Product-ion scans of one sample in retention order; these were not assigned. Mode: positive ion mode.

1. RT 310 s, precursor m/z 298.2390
++++, >60%: 280.2640 | +++, 25-60%: 257.2749	279.2234 | ++, 5-25%: 115.0390	117.0284	147.1250	168.9723	209.1823	239.1591	240.1650	250.2589	272.8819	279.1909	280.1894

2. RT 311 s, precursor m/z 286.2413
++++, >60%: 268.2609 | +++, 25-60%: 131.0058	153.0521	174.0180	175.0460	215.0431	231.1373	241.1499	242.0934	263.0854	269.2647	270.2777	281.0496	284.3121

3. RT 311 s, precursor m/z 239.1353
++++, >60%: 141.0929	141.1260	168.9854	176.0984	176.9604	181.1066	182.9513	191.0228	219.0220	223.0609	223.1144	223.1917	237.1091	239.1313

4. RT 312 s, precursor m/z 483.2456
++++, >60%: 121.0411	219.1427	300.1276	304.9810	359.6576	369.1826	398.1734	417.2690	423.1930	429.2824	449.8017	462.2457	481.2982	481.3436

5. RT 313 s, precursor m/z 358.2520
++++, >60%: 132.0125	205.0924	253.0629	315.1617	327.1919	328.1358	340.2546	342.2546	356.2049 | +++, 25-60%: 133.0940	185.1519	287.0878	339.2238	340.2950

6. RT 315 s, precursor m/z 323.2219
++++, >60%: 321.2457 | +++, 25-60%: 160.0618	171.2151	193.0887	207.1410	208.9438	245.0694	245.1255	265.0942	301.2079	304.1268	305.2489	313.1685	321.2029

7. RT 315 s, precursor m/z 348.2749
++++, >60%: 139.0766	247.0550	273.1355	291.1894	293.1727	293.2170	301.1423	307.1713	311.2028 | +++, 25-60%: 121.0127	174.9462	275.1191	314.1872	315.9323

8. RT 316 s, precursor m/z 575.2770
++++, >60%: 227.1315	369.2199	557.3267	573.3226 | +++, 25-60%: 211.1329	218.1540	221.2277	235.1000	363.8176	367.2574	387.2382	399.2544	492.1672	555.3595

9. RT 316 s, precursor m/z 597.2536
++++, >60%: 595.3260 | +++, 25-60%: 124.0860	139.0322	173.1397	189.0611	222.1167	234.1671	281.1199	329.1566	363.1195	397.2289	400.1815	468.3031	545.3585

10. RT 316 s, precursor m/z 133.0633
++++, >60%: 98.1025	117.0478	118.0578	131.0577 | +++, 25-60%: 104.0525	112.9905	119.9684 | ++, 5-25%: 101.0236

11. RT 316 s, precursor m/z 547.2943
++++, >60%: 84.0669	135.1152	159.0787	225.1196	231.9977	265.1524	289.1517	433.2321	458.1641	477.6828	503.2986	503.9016	544.2854	545.3350

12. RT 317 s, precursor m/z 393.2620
++++, >60%: 268.2648	335.3046 | +++, 25-60%: 239.0933	267.1658	290.2475	299.2012	300.1314	323.7487	335.2625	349.6844	355.2858	359.2430	362.0057	375.3073

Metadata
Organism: Homo sapiens
Acquired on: maXis
Study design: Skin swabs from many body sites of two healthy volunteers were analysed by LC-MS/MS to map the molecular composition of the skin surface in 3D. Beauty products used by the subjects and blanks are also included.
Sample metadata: clinical group: healthy; material: skin swab; method: electrospray ionization (positive), C18 reverse phase, maXis Impact; extract: ethanol-water (1:1)
Study: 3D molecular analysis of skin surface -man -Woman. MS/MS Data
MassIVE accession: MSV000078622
